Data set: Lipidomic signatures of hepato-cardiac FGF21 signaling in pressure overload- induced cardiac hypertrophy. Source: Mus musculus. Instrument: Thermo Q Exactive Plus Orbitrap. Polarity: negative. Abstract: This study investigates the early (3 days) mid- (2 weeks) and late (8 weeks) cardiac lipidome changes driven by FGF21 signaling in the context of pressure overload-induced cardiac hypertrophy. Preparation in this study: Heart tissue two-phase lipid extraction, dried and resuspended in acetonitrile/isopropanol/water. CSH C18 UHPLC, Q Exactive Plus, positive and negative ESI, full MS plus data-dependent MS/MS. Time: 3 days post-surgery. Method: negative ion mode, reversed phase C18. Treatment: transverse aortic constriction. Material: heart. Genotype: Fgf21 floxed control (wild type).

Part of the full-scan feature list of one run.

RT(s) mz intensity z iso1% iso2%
121 429.1956 1.9e5 - - -
121 241.0103 1.5e5 - - -
121 529.1209 9.4e4 - - -
121 503.1554 8.8e4 - - -
121 337.0300 8.5e4 - - -
121 319.0027 7.5e4 - - -
121 266.9899 6.6e4 - - -
121 497.0247 6.4e4 - - -
121 525.0192 6.0e4 - - -
121 435.0275 6.0e4 - - -
122 486.1932 2.3e5 1 19 -
122 323.0139 1.2e5 - - -
122 341.0044 1.0e5 - - -
122 373.0111 9.3e4 - - -
122 412.1929 7.4e4 - - -
122 666.5372 6.4e4 - - -
122 559.0413 6.2e4 - - -
122 515.0518 6.1e4 - - -
122 276.9916 6.0e4 - - -
123 156.9798 2.6e5 - - -
123 667.5333 2.0e5 1 51 -
123 367.0204 7.4e4 - - -
123 447.0278 7.2e4 - - -
123 223.0195 6.5e4 - - -
123 485.0249 6.5e4 - - -
123 351.0091 1.1e5 - - -
123 186.9978 9.7e4 - - -
123 305.0233 7.9e4 - - -
123 336.9935 6.1e4 - - -
124 229.0089 1.0e5 - - -
124 387.0269 9.7e4 - - -
124 180.9884 8.1e4 - - -
124 301.0120 7.8e4 - - -
124 369.0359 7.6e4 - - -
124 308.9980 7.4e4 - - -
124 365.0249 7.1e4 - - -
124 395.0153 6.3e4 - - -
124 259.0011 1.4e5 - - -
124 405.0175 9.9e4 - - -
124 192.9885 9.8e4 - - -
